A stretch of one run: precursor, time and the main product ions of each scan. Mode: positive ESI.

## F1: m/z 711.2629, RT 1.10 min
367.1207   9999
368.1228   2145
365.1048   1670
345.1454   526
527.1602   526
369.1282   494
367.0127   429
363.1120   390
452.1088   390
367.1966   377
445.1328   364
202.0577   357
273.0742   357
282.0836   357
446.1489   357
364.1051   351
529.1611   351
304.0882   344
312.3203   338
366.9517   338
176.0970   331
321.1151   331
377.0630   325
463.2263   325
536.2400   325
127.0435   318
165.0738   318
348.1099   318
426.0909   318
536.1721   318
236.0401   312
247.1830   312
520.5886   312
99.0276   305
203.0550   299
531.0766   299

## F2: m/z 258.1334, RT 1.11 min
167.0664   9999
256.1160   4887
171.0621   4754
124.0392   3856
168.0708   3587
124.0538   3273
157.0817   2645
239.1498   2556
68.0922   2466
141.0562   2466
155.0694   2466
136.0708   2421
174.0164   2421
181.1240   2421
98.9799   2377
185.0939   2377
245.7952   2377
186.9425   2287
195.1483   2287
114.0904   2242
135.1182   2242
201.0535   2242
131.0405   2152
136.0475   2152
126.0648   2107
161.0579   2063
121.9865   2017
134.0307   2017
169.0708   2017
173.0188   2017
195.0427   2017
256.0348   2017
144.1078   1973
149.1714   1973
197.0967   1973
214.0760   1973

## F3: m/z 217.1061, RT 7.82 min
217.1025   9999
215.1202   2286
152.9487   808
182.1410   762
170.8491   732
158.9710   701
180.9691   579
196.0980   564
125.9850   518

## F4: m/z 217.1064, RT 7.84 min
217.1046   9999
215.1250   3247
97.0297   906
133.9667   801
169.1548   801
190.9457   770
129.0211   740
188.0879   740
86.9763   665
158.9613   649
168.9323   559
173.9777   529

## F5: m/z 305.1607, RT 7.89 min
156.0060   9999
229.7766   9218
200.0755   7967
138.9603   7809
158.0636   7656
205.9141   7498
243.2929   7498
103.1396   7345
207.0524   7187
257.9462   7187
262.9731   7187
206.1255   6876
243.9018   6876
245.0127   6717
281.8694   6717
235.8686   6561
281.9206   6406
217.9933   6250
237.8719   6250
266.8898   6250
138.1029   6091
185.0127   6091
261.0562   6091
197.1247   5936
243.9888   5780
247.8936   5625
240.8867   5469
245.8921   5469
263.0022   5469

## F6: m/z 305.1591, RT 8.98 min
305.1561   9999
283.9889   1269
280.8748   942
285.0195   828
289.0606   770
222.8038   727
230.9005   727
235.9544   685
261.9673   685
266.0388   670
232.0027   642
278.1561   642
193.9521   627
235.8841   627
238.0073   627
268.0424   613
303.0755   613
303.0374   599
285.9813   585
263.0315   571
263.9022   571
287.1943   571
58.9913   542
281.9198   542
196.8540   528
198.9904   528
114.0502   514
233.1136   499
222.9693   442
303.1317   442
276.8955   428

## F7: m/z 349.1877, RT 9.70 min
349.1833   9999
267.9090   960
325.8730   960
251.1986   920
228.0184   900
165.0075   880
282.1808   800
264.9850   780
347.1787   780
317.1545   760
291.8954   740
305.1097   740
289.1035   720
347.2603   720
278.8307   700
285.0769   700
300.0171   700

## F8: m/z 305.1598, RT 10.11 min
305.1555   9999
219.1697   953
235.9046   614
71.8764   568
212.9297   532
285.0184   495
148.9888   486
153.0293   477
263.3082   477
232.0140   467
301.9908   449
279.9872   440
194.0623   422
237.8744   422
51.9389   403
66.9782   403
245.8982   403
274.2453   394
228.8808   385
303.1368   385
262.8627   366
272.2515   366
281.9037   366
183.9849   330
203.1553   330
247.0600   330
95.0338   321
231.0569   321
247.1476   321

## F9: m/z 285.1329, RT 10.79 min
285.1295   9999
133.0829   1173
213.0702   887
283.1813   873
269.2398   791
281.0584   778
154.1275   750
214.9131   750
222.1657   682
157.0396   668
170.1552   668
177.1125   668
260.9473   668
243.0233   655
250.1113   655
269.1973   641
167.1389   627
164.1495   614
233.1259   600
98.0004   586
141.9539   573
192.1933   573
199.8591   573
244.9290   573
238.8710   559
245.8503   559
153.8855   546
214.8606   546
217.0308   546
261.9482   546
209.1862   532
225.0616   532
58.9119   518
243.8804   518
213.9164   505
270.0797   505

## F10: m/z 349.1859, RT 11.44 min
349.1833   9999
152.0587   867
265.1660   762
259.8325   718
315.2074   702
155.0628   673
294.6797   658
305.2239   658
183.9503   628
231.0727   628
250.1708   628
287.8049   628
333.2759   628
207.0553   613
268.2768   613
280.1912   613
297.8657   598
314.9178   598
265.8601   583
273.9924   568
309.1448   568
321.0614   568
239.8869   553
291.1303   538
154.0260   523
191.1047   523

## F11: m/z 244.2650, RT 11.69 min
244.2624   9999
242.2857   2597
139.0262   561
186.0811   532
211.1163   492
217.9494   482
126.9426   453
68.8863   443
150.9001   403
63.0108   384
141.9585   384
226.1856   384
81.0122   364
107.9652   364
130.9633   354
201.0961   345

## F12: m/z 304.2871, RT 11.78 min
304.2832   9999
256.2623   940
263.9054   213
257.2615   197
256.1273   164
204.0590   154
281.1046   145
249.9220   143
161.9609   140
225.0134   140
147.1172   137
221.9784   137
281.8794   137
168.9317   135
244.1753   135
302.3134   135
133.8810   132
186.1135   132
189.7917   132
242.2523   129
301.7046   129
105.0749   127
137.9556   127
266.0677   127
172.0346   124
180.2091   124
243.9079   124
258.0132   124
289.8885   121
296.7777   121
188.7730   119
212.8693   119
264.8979   119
111.1126   113
180.9634   113
276.2338   113

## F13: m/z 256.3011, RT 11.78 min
256.2989   9999
213.9224   944
177.9160   928
191.0276   912
240.1992   864
167.0459   848
226.9493   816
145.1770   752
109.9157   736
144.1721   736
216.0463   720
165.9262   704
195.9100   704
237.1725   688
185.9289   672
197.9051   672
163.0189   656
227.7896   656
225.9040   624
210.9137   608
219.1408   608
187.8689   576
207.8752   576
231.9388   576
235.9042   576
181.0625   560

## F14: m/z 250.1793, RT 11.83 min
250.1779   9999
233.1122   1247
208.9542   970
217.9379   970
187.1499   953
186.9294   918
224.9543   832
206.1546   815
117.9949   797
167.9066   797
211.9821   780
220.2269   780
229.8857   780
130.8587   762
143.0731   762
209.9412   762
206.9011   745
222.9140   745
159.1920   728
193.9080   728
143.0064   710
185.9185   693
226.0542   693
120.9076   676
180.1054   676
125.9244   659
202.9380   659
230.0064   659
178.1209   641
197.9168   607

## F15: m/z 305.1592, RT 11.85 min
305.1584   9999
256.2584   691
128.8921   664
252.8099   664
184.8804   596
229.8765   583
263.8910   583
274.9128   583
299.8412   583
245.0786   555
236.8788   542
104.8834   529
235.9057   529
190.8849   515
260.2886   515
218.1523   488
226.2636   474

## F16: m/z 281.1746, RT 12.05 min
281.1718   9999
171.0610   1710
279.1921   1233
195.8523   1102
159.9306   888
240.8802   855
201.0459   789
261.2199   789
147.1025   773
191.9914   757
177.9317   740
185.9124   740
201.9206   740
263.1632   740
226.1073   724
246.8915   707
193.1542   674
195.9080   674
218.9461   674
236.2016   674
233.1556   658
188.9260   641
204.0758   641
229.0046   641
270.7499   641
149.9039   625
162.0114   625
184.0230   625
133.0805   608
147.0397   608
203.0677   592
279.0922   526
205.2586   411

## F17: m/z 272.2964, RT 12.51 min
272.2938   9999
270.3144   1456
217.9049   857
230.1143   803
199.2147   762
226.1263   735
110.1014   666
229.9604   653
151.0387   640
158.9608   640
193.1661   626
137.0988   612
150.1209   571
199.0013   558
217.7639   558
248.8720   531
253.1732   531
215.9262   490
267.9864   476
158.1799   463

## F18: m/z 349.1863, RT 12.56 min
261.7607   9999
257.9108   8498
325.8891   8330
168.8281   8163
347.1777   7995
320.1487   7667
324.8919   7667
330.9940   7164
279.9543   6997
300.8683   6997
198.8694   6497
267.9246   6497
309.1655   6497
253.0403   6333
347.2271   6333
197.1134   6166
281.9226   6166
285.9875   6166
270.2852   5998
293.8736   5998

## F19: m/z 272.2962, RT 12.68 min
272.2942   9999
254.2870   1626
152.9562   721
270.1029   575
207.1761   562
83.9586   550
176.9753   526
201.1021   526
243.1135   526
258.2570   526
247.9632   501
189.8635   477
150.9835   464
265.8510   464
142.9565   452
254.9507   428
158.9700   306

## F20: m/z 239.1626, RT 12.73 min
239.1597   9999
133.0847   1937
179.9957   1124
109.1036   1107
140.9856   1107
152.0515   951
97.1020   934
111.0372   934
197.9110   900
108.9145   882
211.0990   882
121.1002   865
185.9074   865
195.9123   796
187.0980   779
165.8995   744
202.8584   744
208.0879   744
124.0618   709
221.1936   692
92.9176   674
131.9697   657
213.9249   640
80.9584   623
128.0415   623
151.1178   623
149.1717   605
167.9194   605
209.0997   605
177.1114   484

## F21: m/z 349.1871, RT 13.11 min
274.9749   9999
277.3231   9999
206.8604   9824
301.8324   9824
339.0083   9107
196.9793   8926
317.3699   8571
208.8490   8396
277.0182   8396
347.0703   8396
184.9720   8215
137.0569   8034
236.8690   7860
155.1097   7142
158.9707   7142
280.2042   7142
122.0172   6968
201.8953   6968
314.8963   6787
337.1858   6787
222.9193   6609
289.1670   6609
304.0251   6609
275.0045   6428
156.8448   6250
196.1199   6250
198.9620   6250
283.2074   6250
293.1030   6250
305.3523   6250
272.9777   5895
347.2209   5000

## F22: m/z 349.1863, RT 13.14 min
349.1815   9999
226.0803   1134
247.8933   964
135.1158   926
175.0944   926
309.0114   908
347.1776   870
253.8545   851
322.9252   851
256.9718   832
172.8708   775
347.3145   529

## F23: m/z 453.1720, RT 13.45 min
453.1702   9999
165.9320   912
420.8657   880
355.9115   864
193.9027   848
387.3402   832
411.0989   800
438.7524   768
451.3377   752
352.9925   736
451.3906   736
386.3419   720
418.2769   720
297.8805   704
393.2698   704
410.0221   704
329.0141   688
289.1852   672
369.8177   672
378.9757   672
409.4057   672
328.9383   656
239.1669   640
171.0342   624
432.9103   624
157.9541   608
356.0580   608
412.7309   608
437.3902   592
191.1108   576
224.1255   576
392.8279   576
405.1640   576
416.3537   576
217.1045   560
244.0736   560

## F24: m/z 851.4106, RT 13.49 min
437.1930   9999
438.1957   2546
439.1968   1102
436.9027   469
249.8157   377
653.7308   370
437.0566   355
763.6119   348
224.9871   327
377.1176   327
235.7652   320
417.4504   320
617.7969   320
361.1570   313
556.8575   313
237.2804   306
173.0677   299
377.8175   299
303.1106   292
374.0203   292
498.6682   292
373.9548   277
409.1515   277
206.8410   270
437.0982   270
261.1340   263
390.1416   256
368.8724   249
377.2606   249
520.8798   249
440.2137   220

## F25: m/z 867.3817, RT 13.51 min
453.1667   9999
454.1686   2131
455.1683   1341
362.6860   353
330.6613   312
213.9626   296
389.0643   291
468.3073   291
205.0554   286
451.3513   265
251.8073   260
393.4619   255
750.9037   255
238.7630   249
192.8420   244
162.9605   239
580.0555   239
333.0432   229
449.4632   224
209.1484   218
451.9266   218
450.3371   208
425.9631   203

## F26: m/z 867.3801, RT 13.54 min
453.1659   9999
454.1688   3235
455.1678   1824
437.1917   475
443.1600   381
297.9034   337
203.1021   331
843.2961   331
495.8132   300
533.8867   294
249.9913   281
446.7665   281
104.9688   269
419.4932   269
453.8371   269
457.6735   269
232.8186   262
453.0187   250
380.1918   244
456.3503   237
625.3179   237
271.8681   231
557.0862   231
238.1083   225
358.9619   225
515.6632   225
187.7735   219
310.2130   219
354.9983   219
398.9964   219
454.8888   219
702.1287   219
762.0048   219
438.1985   206

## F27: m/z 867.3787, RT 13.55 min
453.1657   9999
454.1668   4143
455.1682   3230
435.8290   532
452.3793   521
602.9261   511
363.2471   482
547.0693   461
149.0791   451
413.8987   441
452.3158   441
452.7223   441
456.1930   441
453.3529   431
384.8007   411
438.1987   411
453.1105   411
416.1978   391
437.1845   391
453.4340   391
822.8571   391
119.0846   381
825.0966   371
191.0991   351
275.9362   351
324.9675   351
412.6565   351
456.1551   291
457.1703   291

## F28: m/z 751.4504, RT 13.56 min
337.2336   9999
437.1929   3559
338.2384   2458
438.2014   911
339.2408   453
340.2470   396
337.3038   359
337.0373   282
656.9953   282
439.2009   237
283.7169   229
335.8533   225
503.9388   212
100.0064   200
338.1845   200

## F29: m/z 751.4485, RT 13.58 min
337.2347   9999
437.1951   2096
338.2394   1562
438.1967   998
82.8770   495
439.1939   495
393.8024   402
268.2709   394
296.2918   379
261.8711   363
333.1314   348
163.8463   340
339.2354   340
536.0057   340
637.7690   340
305.2524   333
443.8068   333
242.2856   325
438.0810   325
293.2028   317
340.1191   317
299.8862   309
166.0652   302
253.2153   302
332.3508   302
336.8690   302
177.9643   294
248.8572   294
380.3792   294
440.7056   294
507.9022   294
189.2387   286
307.1471   286
327.9820   286
593.7700   286
196.2041   278

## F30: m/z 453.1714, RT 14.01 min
453.1664   9999
239.1601   929
115.0385   826
407.8030   723
383.3225   708
231.1575   679
425.8029   679
404.0336   663
409.1547   663
419.8359   649
264.1137   634
305.1578   619
409.1989   619
431.7294   605
116.8516   575
414.8793   575
348.1690   561
397.0271   561
426.1110   561
220.0286   546
173.0769   531
389.0094   531
237.1358   516
419.2529   516
450.2948   516
451.3302   516

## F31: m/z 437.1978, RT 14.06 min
437.1937   9999
421.3642   2949
422.3700   1644
303.1248   1437
193.0638   1134
376.3106   1096
417.3248   1039
174.0276   1001
428.0193   945
137.1321   926
357.3609   926
377.0794   926
182.0769   908
342.1502   908
239.1638   889
107.9655   851
400.2114   851
305.7154   832
332.2967   832
326.0531   813
394.6564   794
173.0758   775
309.2683   775
335.7268   775
141.8948   756
252.8704   756
435.1369   756
435.2404   756
322.8874   718
397.1910   718
420.0657   718
128.9691   699
434.3567   699
281.9205   680
327.1034   680
371.1547   680

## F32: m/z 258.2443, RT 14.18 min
240.2277   9999
174.2183   4170
239.1551   3312
189.8606   3005
195.2009   2945
203.1640   2945
110.8754   2822
122.0566   2576
144.9810   2576
157.2037   2576
224.1749   2516
158.0133   2393
159.9658   2331
213.0751   2270
120.0987   2208
207.8690   2208
256.2892   1779

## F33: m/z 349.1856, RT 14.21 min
349.1807   9999
265.8150   1311
282.9167   1001
347.2233   947
299.9687   911
222.9050   856
152.0564   838
207.8239   729
255.0395   729
345.0901   729
324.6847   710
316.1981   692
246.2640   674
247.2050   674
224.0595   655
253.0947   638

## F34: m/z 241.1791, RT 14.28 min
241.1757   9999
239.1622   2690
133.0812   1383
122.1028   1185
197.0964   835
202.8946   835
139.8318   775
185.9774   745
184.9717   729
216.8687   729
165.0605   699
101.9442   669
203.1611   669
232.8820   669
130.9697   638
87.0946   623
225.1355   623
239.1194   623
128.9526   577
184.8848   577
185.0069   562
218.0045   562
201.9855   532

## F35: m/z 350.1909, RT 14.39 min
348.1980   9999
121.0385   7633
149.1347   7104
229.1129   7104
232.9245   6579
194.0486   6055
251.1944   6055
150.0110   5791
325.9615   5791
336.7506   5791
249.1670   5394
278.7365   5262
149.9793   4605
159.1135   4605
165.1628   4605
316.2713   4605

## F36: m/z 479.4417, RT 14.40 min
479.4377   9999
461.4212   1719
422.3556   1371
321.3290   1297
125.1068   1279
338.8569   1078
409.1851   1042
477.2970   1023
299.2401   951
212.2301   914
406.4279   896
463.4454   896
291.1867   878
296.2659   878
217.0999   859
251.3138   859
366.8431   859
365.1030   823
298.9165   804
115.0700   786
227.1553   768
419.0148   768
432.0998   768
173.0745   749
265.9725   749
463.9995   749
295.2014   731
417.4355   731
462.1921   731
225.1410   713
441.2965   713
240.1942   695
250.8218   695
319.3113   695
476.8332   695
439.2160   676

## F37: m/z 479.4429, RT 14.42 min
479.4391   9999
461.4151   1371
226.1414   963
193.0826   732
329.9884   719
104.9525   665
289.2214   665
434.0566   665
425.7947   638
432.7349   638
423.3914   624
125.1080   611
410.7948   597
445.7912   597
451.3724   597
391.8251   570
189.9947   556
277.2073   556
103.0608   529
313.2352   529
462.4270   529
477.4015   529
171.0024   516
267.1045   516
271.1434   516
132.9638   502
291.8846   502
267.1533   489
321.3255   489
446.7919   489
463.4281   489
385.9182   475
422.3578   475
439.3597   475
457.8398   475
470.7915   475

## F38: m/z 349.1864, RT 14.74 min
305.6722   9999
166.8683   8768
329.2401   8243
246.8634   8070
251.1820   7364
327.6853   7364
166.1569   7192
211.9090   6839
333.2695   6839
235.8958   6666
255.0483   6666
284.0453   6666
238.1204   6313
283.0533   6313
306.1039   6137
331.8672   6137
347.2524   5788

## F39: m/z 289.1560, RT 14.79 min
289.1530   9999
233.0873   1080
287.1932   1061
175.8726   1022
251.0934   982
219.9963   962
155.1124   884
187.8610   786
199.8561   766
128.9598   746
177.0276   746
208.9385   707
175.9333   688

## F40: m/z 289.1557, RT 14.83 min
289.1517   9999
233.0882   3100
254.0929   842
162.9327   799
216.9632   785
160.8485   743
178.0356   743
247.8436   729
206.8378   687
232.9312   673
202.8328   631
202.9802   631
234.0977   631
146.8736   603
218.8700   603
164.1417   589
175.8831   575
119.0847   547
120.9622   547
148.9626   547
220.9420   547
240.1553   519
287.1639   519
177.0281   505
263.0023   505
251.1130   463

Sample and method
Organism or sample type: Peltigera hymenina (lichen)
Mass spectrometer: maXis
Material: lichen surface scrape
Method: UHPLC C18, Maxis Q-TOF, positive ESI
Extract: 50:50 acetonitrile/water
Dataset: Peltigera sp Lichen Average Surface Scrape
Accession: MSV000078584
